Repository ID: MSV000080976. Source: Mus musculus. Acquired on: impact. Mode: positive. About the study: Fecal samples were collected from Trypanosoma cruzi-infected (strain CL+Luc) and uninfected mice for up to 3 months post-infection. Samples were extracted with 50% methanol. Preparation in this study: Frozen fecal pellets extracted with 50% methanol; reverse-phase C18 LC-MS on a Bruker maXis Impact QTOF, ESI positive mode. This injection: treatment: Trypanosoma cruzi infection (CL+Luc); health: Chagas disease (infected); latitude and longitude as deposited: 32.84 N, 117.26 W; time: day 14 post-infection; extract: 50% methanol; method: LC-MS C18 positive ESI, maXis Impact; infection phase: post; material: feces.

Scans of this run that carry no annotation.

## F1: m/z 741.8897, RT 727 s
117.0957 [0.67] 157.1086 [0.32] 157.1251 [0.26] 175.1368 [0.62] 186.1285 [0.35] 233.1783 [0.33] 313.2020 [0.34] 351.2274 [0.23] 371.2426 [0.24] 380.2493 [0.56] 380.7516 [0.25] 389.2542 [0.70] 409.2699 [0.91] 409.7725 [0.44] 438.2915 [1.00] 438.7926 [0.46] 447.2961 [0.85] 467.3114 [0.99] 467.8138 [0.55] 496.3328 [0.98] 496.8362 [0.49] 505.3365 [0.79] 525.3547 [0.70] 525.8543 [0.41] 554.3730 [0.66] 554.8792 [0.34] 563.3784 [0.67] 583.3933 [0.36] 583.8987 [0.26] 612.4171 [0.33] 621.4214 [0.67] 622.4191 [0.27] 679.4619 [0.72] 737.5043 [0.89] 738.5073 [0.34] 740.2437 [0.48]

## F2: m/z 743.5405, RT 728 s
99.0862 [0.28] 117.0960 [0.56] 157.1266 [0.32] 175.1374 [0.42] 186.1290 [0.31] 233.1789 [0.38] 313.2033 [0.27] 351.2278 [0.34] 371.2426 [0.26] 380.2505 [0.57] 380.7517 [0.24] 389.2547 [0.57] 409.2698 [0.81] 409.7740 [0.33] 438.2919 [0.80] 438.7930 [0.42] 447.2956 [0.77] 467.3113 [1.00] 467.8143 [0.45] 496.3319 [0.77] 496.8339 [0.46] 505.3360 [0.69] 525.3547 [0.61] 525.8562 [0.34] 554.3745 [0.44] 563.3781 [0.59] 583.3969 [0.30] 612.4159 [0.28] 621.4206 [0.68] 622.4229 [0.27] 679.4629 [0.71] 680.4669 [0.26] 737.5052 [0.86] 738.5111 [0.30] 740.2496 [0.40] 740.5038 [0.34]

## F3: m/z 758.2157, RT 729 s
115.0809 [0.42] 117.0963 [1.00] 157.1266 [0.50] 175.1375 [0.69] 186.1274 [0.45] 371.2442 [0.41] 375.2404 [0.46] 389.2535 [0.49] 402.2640 [0.66] 409.2709 [0.65] 431.2845 [0.85] 431.7847 [0.48] 433.2766 [0.63] 438.2921 [0.93] 447.2929 [0.64] 460.3041 [0.93] 467.3091 [0.89] 489.3239 [0.89] 489.8245 [0.41] 491.3211 [0.60] 496.3332 [0.64] 496.8337 [0.51] 505.3392 [0.70] 518.3455 [0.62] 525.3527 [0.67] 547.3674 [0.56] 549.3642 [0.50] 554.3742 [0.48] 563.3785 [0.57] 576.3844 [0.54] 607.4034 [0.46] 621.4173 [0.63] 665.4425 [0.49] 679.4611 [0.64] 723.4852 [0.58] 737.5038 [0.56]

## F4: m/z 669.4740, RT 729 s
87.0493 [0.23] 89.0659 [0.22] 99.0865 [0.29] 117.0955 [0.43] 133.0911 [0.34] 151.0896 [0.23] 158.9689 [0.43] 175.1383 [0.26] 226.9562 [0.58] 410.2583 [0.27] 417.2699 [0.32] 424.2768 [0.34] 439.2851 [0.38] 446.2884 [0.30] 447.2971 [0.28] 453.2941 [0.38] 475.3046 [0.31] 476.2995 [0.24] 477.3099 [0.25] 482.3166 [0.25] 490.3184 [0.23] 504.3305 [0.32] 511.3372 [0.24] 526.3417 [0.40] 533.3524 [0.31] 555.3660 [0.29] 562.3691 [0.27] 577.3835 [0.34] 613.4146 [0.26] 665.9502 [0.41] 666.2121 [0.85] 666.4600 [1.00] 666.7073 [0.70] 666.9526 [0.38] 667.2004 [0.35] 667.4531 [0.37]

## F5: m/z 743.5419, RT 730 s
99.0859 [0.32] 117.0961 [0.63] 157.1085 [0.29] 157.1261 [0.30] 175.1364 [0.60] 186.1283 [0.46] 233.1786 [0.32] 313.1997 [0.34] 351.2289 [0.33] 371.2421 [0.26] 380.2498 [0.48] 380.7529 [0.25] 389.2533 [0.59] 409.2694 [0.80] 409.7715 [0.33] 438.2899 [0.98] 438.7921 [0.44] 447.2951 [0.74] 467.3116 [1.00] 467.8124 [0.37] 496.3304 [0.89] 496.8340 [0.46] 505.3360 [0.76] 525.3522 [0.73] 525.8553 [0.37] 554.3728 [0.55] 554.8782 [0.26] 563.3782 [0.65] 583.3928 [0.42] 621.4191 [0.73] 679.4587 [0.67] 680.4681 [0.27] 737.5020 [0.86] 738.5071 [0.31] 740.2467 [0.34] 740.4988 [0.34]

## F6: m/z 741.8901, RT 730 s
117.0960 [0.59] 157.1264 [0.26] 175.1374 [0.36] 186.1290 [0.40] 233.1788 [0.29] 313.2006 [0.23] 351.2272 [0.25] 371.2427 [0.32] 380.2485 [0.56] 389.2540 [0.65] 409.2696 [0.71] 409.7718 [0.37] 438.2904 [0.84] 438.7907 [0.45] 447.2958 [0.79] 467.3112 [0.93] 467.8145 [0.47] 496.3325 [1.00] 496.8341 [0.51] 497.3363 [0.22] 505.3354 [0.64] 525.3550 [0.67] 525.8535 [0.41] 554.3719 [0.45] 554.8767 [0.38] 563.3772 [0.57] 583.3923 [0.44] 583.8947 [0.27] 612.4156 [0.25] 621.4200 [0.58] 641.4368 [0.21] 679.4632 [0.62] 680.4642 [0.25] 737.5025 [0.70] 738.5074 [0.24] 740.2441 [0.34]

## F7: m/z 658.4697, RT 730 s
117.0960 [0.99] 157.1279 [0.60] 175.1362 [0.86] 226.9545 [0.67] 381.2486 [0.50] 389.2563 [0.52] 395.2513 [1.00] 409.2642 [0.47] 410.2560 [0.60] 417.2707 [0.47] 419.2603 [0.47] 438.2900 [0.63] 449.2780 [0.46] 467.3094 [0.58] 468.3029 [0.53] 475.3087 [0.47] 482.3195 [0.66] 489.3221 [0.46] 496.3286 [0.46] 504.3274 [0.88] 533.3494 [0.65] 533.8531 [0.58] 540.8636 [0.64] 547.3544 [0.50] 562.8773 [0.52] 569.3715 [0.53] 569.8782 [0.50] 583.3929 [0.51] 584.3781 [0.63] 598.3941 [0.63] 598.9014 [0.48] 627.4213 [0.46] 642.4328 [0.47] 651.4415 [0.50] 655.9410 [0.88] 656.4361 [0.73]

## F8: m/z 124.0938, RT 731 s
79.0607 [0.07] 80.0615 [0.04] 83.0660 [0.34] 105.0483 [0.04] 106.0700 [0.07] 107.0674 [0.08] 107.0755 [0.10] 121.0941 [0.14] 122.1017 [0.26] 124.0912 [1.00]

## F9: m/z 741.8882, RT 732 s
99.0861 [0.24] 117.0961 [0.57] 157.1091 [0.27] 175.1371 [0.49] 186.1274 [0.38] 313.2019 [0.31] 351.2265 [0.36] 371.2434 [0.29] 380.2491 [0.62] 380.7468 [0.24] 389.2530 [0.58] 409.2694 [0.76] 409.7710 [0.49] 438.2894 [1.00] 438.7908 [0.46] 447.2946 [0.78] 467.3104 [0.94] 467.8149 [0.48] 496.3302 [0.82] 496.8337 [0.36] 497.3315 [0.22] 505.3358 [0.69] 525.3522 [0.71] 525.8514 [0.45] 554.3749 [0.63] 554.8748 [0.30] 563.3774 [0.56] 583.3931 [0.39] 583.8989 [0.21] 612.4169 [0.25] 621.4186 [0.61] 679.4603 [0.69] 680.4636 [0.23] 737.5017 [0.81] 738.5064 [0.26] 740.2429 [0.38]
